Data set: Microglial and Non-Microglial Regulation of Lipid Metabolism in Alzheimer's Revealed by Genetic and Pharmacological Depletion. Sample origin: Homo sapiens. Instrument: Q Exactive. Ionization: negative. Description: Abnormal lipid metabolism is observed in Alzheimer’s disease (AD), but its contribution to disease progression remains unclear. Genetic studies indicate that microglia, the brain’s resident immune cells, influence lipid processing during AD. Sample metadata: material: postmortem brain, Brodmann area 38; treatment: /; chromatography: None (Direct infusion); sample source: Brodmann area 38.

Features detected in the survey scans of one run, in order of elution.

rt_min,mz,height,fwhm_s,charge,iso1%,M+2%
1.60,678.459,4.8e4,8,-,-,-
1.60,821.559,4.6e4,4,-,-,-
1.60,826.509,4.6e4,8,-,-,-
1.60,608.280,4.5e4,9,-,-,-
1.60,909.634,4.4e4,5,-,-,-
1.60,831.495,4.2e4,7,-,-,-
1.60,836.937,4.1e4,8,-,-,-
1.60,736.434,4.1e4,7,-,-,-
1.60,723.511,4.1e4,3,-,-,-
1.60,857.459,3.5e4,6,-,-,-
1.60,675.481,3.4e4,8,-,-,-
1.60,945.535,3.2e4,5,-,-,-
1.60,566.290,4.2e4,5,-,-,-
1.60,890.575,3.9e4,9,-,-,-
1.60,871.562,3.6e4,3,-,-,-
1.61,823.559,3.3e4,4,-,-,-
1.62,948.833,5.5e4,24,-,-,-
1.62,871.618,4.7e4,6,-,-,-
1.62,743.481,3.9e4,10,-,-,-
1.64,821.849,4.1e4,5,-,-,-
1.65,694.950,4.2e4,7,-,-,-
1.65,882.842,2.6e4,5,-,-,-
1.66,730.496,3.3e4,2,-,-,-
1.67,752.004,5.6e4,3,-,-,-
1.67,581.428,4.7e4,21,-,-,-
1.67,673.388,4.3e4,9,-,-,-
1.67,794.498,4.2e4,3,-,-,-
1.67,843.531,3.7e4,6,-,-,-
1.67,892.525,6.1e4,12,-,-,-
1.67,660.547,5.7e4,6,-,-,-
1.67,864.604,4.9e4,7,-,-,-
1.67,789.502,4.8e4,6,-,-,-
1.67,710.945,4.6e4,5,-,-,-
1.67,794.942,4.6e4,10,-,-,-
1.70,780.524,6.1e4,6,-,-,-
1.70,579.273,5.2e4,15,-,-,-
1.70,983.838,5.1e4,19,-,-,-
1.70,804.560,4.1e4,6,-,-,-
1.70,846.651,4.0e4,4,-,-,-
1.70,856.563,3.9e4,6,-,-,-
1.71,736.434,3.9e4,4,-,-,-
1.73,679.500,4.2e4,6,-,-,-
1.73,825.925,4.0e4,6,-,-,-
1.74,831.530,4.9e4,10,-,-,-
1.74,976.776,4.0e4,6,-,-,-
1.74,851.555,5.7e4,19,-,-,-
1.74,836.936,5.5e4,9,-,-,-
1.74,943.795,4.3e4,19,-,-,-
1.75,824.571,5.8e4,15,-,-,-
1.75,988.834,5.4e4,5,-,-,-
1.75,562.259,5.0e4,25,-,-,-
1.75,830.584,4.8e4,6,-,-,-
1.75,762.995,4.8e4,6,-,-,-
1.75,788.586,4.5e4,13,-,-,-
1.75,834.941,4.4e4,14,-,-,-
1.75,563.499,4.3e4,4,-,-,-
1.75,857.460,3.8e4,3,-,-,-
1.75,558.950,3.7e4,7,-,-,-
1.75,581.509,3.6e4,4,-,-,-
1.75,568.434,3.6e4,9,-,-,-
1.76,567.945,5.6e4,9,-,-,-
1.76,592.561,3.2e4,4,-,-,-
1.77,909.634,3.6e4,7,-,-,-
1.77,732.475,3.4e4,7,-,-,-
1.77,984.816,3.4e4,5,-,-,-
1.78,858.920,3.9e4,4,-,-,-
1.79,782.490,5.8e4,22,-,-,-
1.79,617.941,3.7e4,6,-,-,-
1.80,910.931,5.0e4,5,-,-,-
1.80,781.527,4.8e4,6,-,-,-
1.80,958.913,4.3e4,10,-,-,-
1.80,992.523,3.7e4,4,-,-,-
1.81,678.398,5.5e4,21,-,-,-
1.81,753.556,5.3e4,6,-,-,-
1.81,660.547,4.9e4,3,-,-,-
1.81,898.646,4.8e4,8,-,-,-
1.81,973.567,4.6e4,8,-,-,-
1.81,583.452,4.6e4,13,-,-,-
1.81,880.601,4.5e4,4,-,-,-
1.81,673.388,4.1e4,5,-,-,-
1.82,760.534,5.4e4,27,-,-,-
1.82,553.290,5.2e4,8,-,-,-
1.82,848.630,4.6e4,8,-,-,-
1.82,594.957,4.5e4,7,-,-,-
1.82,788.488,4.5e4,6,-,-,-
1.82,871.562,4.3e4,6,-,-,-
1.82,893.638,4.2e4,3,-,-,-
1.82,821.849,4.2e4,6,-,-,-
1.83,831.495,5.6e4,16,-,-,-
1.83,774.558,5.2e4,5,-,-,-
1.84,958.575,5.6e4,7,-,-,-
1.84,845.602,5.5e4,5,-,-,-
1.84,743.481,5.3e4,6,-,-,-
1.84,769.527,4.5e4,6,-,-,-
1.84,831.530,4.2e4,3,-,-,-
1.85,594.875,6.0e4,3,-,-,-
1.85,808.562,4.6e4,4,-,-,-
1.85,698.506,4.3e4,14,-,-,-
1.85,762.558,4.0e4,8,-,-,-
1.86,581.509,5.8e4,5,-,-,-
1.86,717.521,4.9e4,8,-,-,-
1.88,781.514,3.6e4,5,-,-,-
1.88,992.523,4.3e4,4,-,-,-
1.88,596.351,4.3e4,3,-,-,-
1.88,764.553,3.6e4,4,-,-,-
1.89,794.525,6.1e4,9,-,-,-
1.89,604.358,5.7e4,4,-,-,-
1.89,890.924,5.6e4,8,-,-,-
1.89,819.577,5.1e4,8,-,-,-
1.89,882.842,5.0e4,11,-,-,-
1.89,591.223,4.9e4,3,-,-,-
1.89,822.675,4.9e4,8,-,-,-
1.89,783.531,4.6e4,19,-,-,-
1.89,660.547,4.4e4,5,-,-,-
1.89,788.775,4.1e4,10,-,-,-
1.89,679.500,3.9e4,4,-,-,-
1.90,592.358,5.5e4,10,-,-,-
1.90,593.867,5.2e4,8,-,-,-
1.90,721.496,4.4e4,7,-,-,-
1.90,830.489,4.3e4,4,-,-,-
1.90,945.535,3.8e4,5,-,-,-
1.91,553.289,6.1e4,4,-,-,-
1.91,575.951,3.7e4,4,-,-,-
1.92,880.601,6.0e4,5,-,-,-
1.92,699.471,5.0e4,3,-,-,-
1.92,759.495,4.8e4,3,-,-,-
1.92,910.930,4.7e4,6,-,-,-
1.92,872.666,4.7e4,6,-,-,-
1.92,915.581,4.2e4,5,-,-,-
1.92,563.499,4.1e4,4,-,-,-
1.94,650.061,5.7e4,12,-,-,-
1.95,975.774,6.0e4,18,-,-,-
1.95,781.528,6.0e4,13,-,-,-
1.95,834.941,4.2e4,6,-,-,-
1.97,724.941,4.8e4,14,-,-,-
1.97,892.525,4.5e4,7,-,-,-
1.97,710.945,4.0e4,6,-,-,-
2.00,643.441,6.2e4,7,-,-,-
2.00,574.951,5.2e4,12,-,-,-
2.00,696.474,4.1e4,6,-,-,-
2.00,872.834,4.1e4,6,-,-,-
2.01,976.921,5.0e4,5,-,-,-
2.01,620.860,3.6e4,4,-,-,-
2.01,660.443,5.0e4,5,-,-,-
2.01,855.495,4.4e4,5,-,-,-
2.01,780.944,3.6e4,3,-,-,-
2.02,714.495,5.5e4,7,2,139,-
2.03,617.941,5.8e4,14,-,-,-
2.03,562.515,5.2e4,6,-,-,-
2.03,903.597,5.2e4,6,-,-,-
2.03,915.581,5.1e4,8,-,-,-
2.03,945.535,5.1e4,6,-,-,-
2.03,730.496,4.8e4,6,-,-,-
2.03,972.554,4.8e4,5,-,-,-
2.04,722.464,6.0e4,8,-,-,-
2.04,740.515,4.7e4,6,-,-,-
2.04,800.573,4.4e4,6,-,-,-
2.04,693.439,4.1e4,6,-,-,-
2.05,988.835,6.0e4,3,-,-,-
2.05,575.942,5.4e4,23,-,-,-
2.05,836.936,5.1e4,15,-,-,-
2.05,871.618,4.9e4,9,-,-,-
2.05,753.556,3.9e4,4,-,-,-
2.06,608.946,6.1e4,6,-,-,-
2.06,880.600,6.0e4,3,-,-,-
2.06,762.995,5.0e4,10,-,-,-
2.06,827.674,4.9e4,16,-,-,-
2.06,849.633,4.5e4,8,-,-,-
2.06,710.944,4.4e4,6,-,-,-
2.06,869.603,4.4e4,6,-,-,-
2.07,735.288,6.2e4,19,-,-,-
2.07,647.611,6.1e4,37,-,-,-
2.07,553.289,5.7e4,6,-,-,-
2.07,567.945,5.6e4,8,-,-,-
2.07,709.364,5.6e4,28,-,-,-
2.07,563.499,4.9e4,10,-,-,-
2.07,857.460,4.8e4,6,-,-,-
2.07,587.496,4.7e4,10,-,-,-
2.07,587.366,4.6e4,6,-,-,-
2.07,799.561,4.6e4,3,-,-,-
2.08,851.555,6.0e4,17,-,-,-
2.08,576.442,5.9e4,10,-,-,-
2.08,993.535,5.8e4,34,-,-,-
2.08,973.565,4.7e4,9,-,-,-
2.08,975.526,4.3e4,14,-,-,-
2.10,558.962,3.2e4,3,-,-,-
2.11,593.445,5.5e4,10,-,-,-
2.11,685.511,5.2e4,6,-,-,-
2.11,794.525,5.1e4,5,-,-,-
2.11,864.604,3.8e4,6,-,-,-
2.12,878.489,5.6e4,33,-,-,-
2.12,760.538,4.7e4,8,-,-,-
2.12,890.924,3.8e4,5,-,-,-
2.13,958.912,4.7e4,3,-,-,-
2.13,595.964,4.5e4,4,-,-,-
2.13,831.530,3.8e4,4,-,-,-
2.13,799.526,3.8e4,4,-,-,-
2.14,566.290,4.3e4,8,-,-,-
2.15,880.506,5.5e4,24,-,-,-
2.15,909.633,5.3e4,7,-,-,-
2.15,630.954,5.1e4,6,-,-,-
2.15,567.430,3.6e4,6,-,-,-
2.15,825.658,5.0e4,29,-,-,-
2.15,855.494,4.6e4,15,-,-,-
2.15,972.554,3.9e4,5,-,-,-
2.15,700.479,3.7e4,5,-,-,-
2.16,880.601,5.6e4,6,-,-,-
2.16,812.654,5.5e4,10,-,-,-
2.16,882.842,5.2e4,6,-,-,-
2.16,822.675,5.2e4,14,-,-,-
2.16,992.523,4.9e4,10,-,-,-
2.16,743.435,4.9e4,4,-,-,-
2.16,788.586,4.1e4,5,-,-,-
2.16,769.528,4.0e4,9,-,-,-
2.16,696.474,3.9e4,7,-,-,-
2.17,872.667,4.6e4,5,-,-,-
2.17,558.061,4.5e4,7,-,-,-
2.19,755.572,5.6e4,15,-,-,-
2.19,595.381,4.6e4,5,-,-,-
2.19,658.483,4.2e4,8,-,-,-
2.19,581.509,4.0e4,8,-,-,-
2.21,740.513,4.7e4,9,-,-,-
2.22,857.460,5.6e4,11,-,-,-
2.22,592.358,4.9e4,10,-,-,-
2.22,821.849,3.2e4,4,-,-,-
2.22,975.914,2.8e4,3,-,-,-
2.23,551.902,3.4e4,4,-,-,-
2.24,746.527,5.8e4,21,-,-,-
2.24,591.224,5.0e4,12,-,-,-
2.24,794.525,4.9e4,3,-,-,-
2.24,675.481,4.4e4,4,-,-,-
2.24,562.259,4.4e4,5,-,-,-
2.24,603.317,4.3e4,4,-,-,-
2.25,701.486,5.5e4,4,-,-,-
2.25,710.944,4.7e4,5,-,-,-
2.25,769.528,4.4e4,6,-,-,-
2.25,740.935,4.2e4,4,-,-,-
2.25,819.577,4.0e4,8,-,-,-
2.25,707.495,3.7e4,8,-,-,-
2.25,581.428,3.4e4,5,-,-,-
2.27,679.500,4.8e4,13,-,-,-
2.27,586.858,3.3e4,6,-,-,-
2.28,847.545,5.6e4,10,-,-,-
2.28,975.913,4.9e4,3,-,-,-
2.28,846.651,4.4e4,5,-,-,-
2.28,723.511,3.6e4,5,-,-,-
2.29,678.459,5.2e4,14,-,-,-
2.29,888.661,4.9e4,5,-,-,-
2.29,861.587,3.7e4,5,-,-,-
2.34,760.535,5.6e4,6,-,-,-
2.34,791.931,4.1e4,7,-,-,-
2.35,872.667,5.5e4,5,-,-,-
2.35,714.996,5.4e4,20,-,-,-
2.35,973.566,5.4e4,7,-,-,-
2.35,685.512,5.0e4,5,-,-,-
2.35,832.563,5.0e4,5,-,-,-
2.35,562.259,4.4e4,9,-,-,-
2.35,630.954,4.1e4,4,-,-,-
2.35,794.524,4.0e4,6,-,-,-
2.35,732.475,3.9e4,5,-,-,-
2.35,650.398,6.1e4,14,-,-,-
2.35,827.556,5.8e4,12,-,-,-
2.35,829.572,5.6e4,9,-,-,-
2.35,783.530,4.9e4,8,-,-,-
2.35,851.555,4.9e4,12,-,-,-
2.35,774.558,4.8e4,10,-,-,-
2.35,802.951,4.3e4,10,-,-,-
2.35,699.470,3.9e4,4,-,-,-
2.35,740.935,3.8e4,5,-,-,-
2.36,781.528,5.8e4,6,-,-,-
2.36,793.551,5.6e4,6,-,-,-
2.36,849.634,5.4e4,3,-,-,-
2.36,831.495,4.6e4,7,-,-,-
2.36,958.574,4.0e4,5,3,211,-
2.36,910.930,3.9e4,5,-,-,-
2.36,930.663,3.5e4,4,-,-,-
2.39,735.289,4.4e4,8,-,-,-
2.39,793.430,3.9e4,6,-,-,-
2.41,586.858,4.2e4,6,-,-,-
2.41,745.552,3.8e4,4,-,-,-
2.42,812.654,6.0e4,15,-,-,-
2.42,805.514,5.5e4,5,-,-,-
2.42,673.388,5.0e4,13,-,-,-
2.42,931.629,4.1e4,3,-,-,-
2.42,890.575,3.8e4,5,-,-,-
2.43,684.581,5.6e4,16,-,-,-
2.43,859.926,5.5e4,4,-,-,-
2.43,724.522,5.5e4,12,-,-,-
2.43,816.525,5.2e4,20,-,-,-
2.44,892.526,5.7e4,6,-,-,-
2.44,878.623,5.6e4,3,-,-,-
2.44,756.511,5.5e4,19,-,-,-
2.44,759.495,5.5e4,26,-,-,-
2.44,909.633,5.3e4,5,-,-,-
2.44,981.569,5.0e4,11,-,-,-
2.44,861.633,4.9e4,8,-,-,-
2.44,553.289,4.8e4,6,-,-,-
2.44,814.588,4.6e4,17,-,-,-
2.44,562.515,4.6e4,7,-,-,-
2.44,743.480,3.5e4,3,-,-,-
2.45,793.528,6.1e4,11,-,-,-
2.45,909.419,5.7e4,5,-,-,-
2.45,880.506,4.6e4,4,-,-,-
2.45,930.662,4.5e4,5,-,-,-
2.45,990.917,4.4e4,11,-,-,-
2.45,563.499,4.3e4,3,-,-,-
2.46,976.921,5.7e4,30,-,-,-
2.46,819.577,4.9e4,4,-,-,-
2.46,675.481,4.8e4,4,-,-,-
2.46,872.667,4.4e4,9,-,-,-
2.46,645.906,4.2e4,13,-,-,-
2.48,708.940,5.2e4,5,-,-,-
2.49,776.430,5.7e4,5,-,-,-
2.49,594.957,5.3e4,13,-,-,-
2.49,688.292,4.8e4,7,-,-,-
2.49,678.459,4.6e4,4,-,-,-
2.49,626.440,6.1e4,4,-,-,-
2.49,909.922,4.4e4,5,-,-,-
2.49,628.905,4.4e4,3,-,-,-
2.50,576.443,4.7e4,3,-,-,-
2.51,872.833,5.3e4,9,-,-,-
2.51,983.838,5.2e4,12,-,-,-
2.52,910.930,4.6e4,4,-,-,-
2.53,789.578,6.0e4,8,-,-,-
2.53,740.935,5.8e4,14,-,-,-
2.53,791.931,5.7e4,4,-,-,-
2.53,891.920,5.5e4,10,-,-,-
2.53,988.836,5.3e4,15,-,-,-
2.53,958.575,5.0e4,4,-,-,-
2.53,650.937,4.8e4,4,-,-,-
2.54,872.530,5.1e4,6,-,-,-
2.55,593.867,6.1e4,13,-,-,-
2.56,993.535,5.0e4,8,-,-,-
2.56,846.651,3.8e4,6,-,-,-
2.56,566.290,4.1e4,6,-,-,-
2.58,678.902,6.2e4,8,-,-,-
2.58,629.369,6.0e4,12,-,-,-
2.58,872.833,5.9e4,11,-,-,-
2.58,760.534,5.3e4,4,-,-,-
2.58,650.061,5.2e4,8,-,-,-
2.58,827.674,5.0e4,6,-,-,-
2.58,843.427,4.4e4,7,-,-,-
2.59,892.526,4.3e4,5,-,-,-
2.59,861.634,4.3e4,6,-,-,-
2.60,723.510,4.0e4,5,-,-,-
2.61,880.506,5.2e4,13,-,-,-
2.61,846.632,4.9e4,5,-,-,-
2.61,851.555,4.5e4,4,-,-,-
2.62,589.180,6.0e4,16,-,-,-
2.62,855.496,5.6e4,4,-,-,-
2.62,562.259,4.6e4,9,-,-,-
2.62,910.930,4.3e4,4,-,-,-
2.62,563.499,4.0e4,8,-,-,-
2.63,678.398,5.4e4,21,-,-,-
2.63,697.475,5.1e4,12,-,-,-
2.64,606.373,5.5e4,14,-,-,-
2.65,924.922,6.0e4,3,-,-,-
2.65,696.474,5.5e4,3,-,-,-
2.65,565.533,5.4e4,5,-,-,-
2.65,882.842,4.3e4,5,-,-,-
2.66,577.450,5.2e4,9,-,-,-
2.67,728.899,6.1e4,3,-,-,-
2.67,858.651,6.0e4,9,-,-,-
2.67,627.446,4.6e4,10,-,-,-
2.68,821.849,5.9e4,9,-,-,-
2.68,678.902,5.8e4,5,-,-,-
2.68,822.572,5.6e4,21,-,-,-
2.68,756.511,4.7e4,7,-,-,-
2.69,594.875,4.1e4,5,-,-,-
2.70,558.962,5.8e4,7,-,-,-
2.70,767.931,5.3e4,6,-,-,-
2.70,626.440,5.2e4,5,-,-,-
2.70,824.571,5.0e4,15,-,-,-
2.70,892.524,4.5e4,6,-,-,-
2.70,983.837,5.3e4,5,-,-,-
2.70,893.423,4.1e4,5,-,-,-
2.70,730.496,3.9e4,4,-,-,-
2.71,750.930,4.9e4,8,-,-,-
2.72,587.497,6.0e4,4,-,-,-
2.72,766.509,5.3e4,7,-,-,-
2.72,678.459,4.9e4,4,-,-,-
2.72,857.460,4.2e4,3,-,-,-
2.72,562.259,4.1e4,2,-,-,-
2.72,694.950,3.7e4,3,-,-,-
2.73,802.951,4.8e4,5,-,-,-
2.76,700.933,6.1e4,18,-,-,-
2.76,909.922,6.1e4,4,-,-,-
2.76,558.061,5.7e4,5,-,-,-
2.76,721.495,4.1e4,6,-,-,-
2.76,793.550,5.9e4,2,-,-,-
2.76,819.577,5.6e4,5,-,-,-
2.76,601.947,5.6e4,5,-,-,-
2.76,804.532,5.5e4,4,-,-,-
2.76,759.495,4.1e4,5,-,-,-
2.76,794.943,4.1e4,8,-,-,-
2.76,931.629,4.0e4,3,-,-,-
2.77,909.634,3.9e4,3,-,-,-
2.77,810.433,3.6e4,6,-,-,-
2.78,780.524,6.1e4,5,-,-,-
2.78,647.612,6.0e4,4,-,-,-
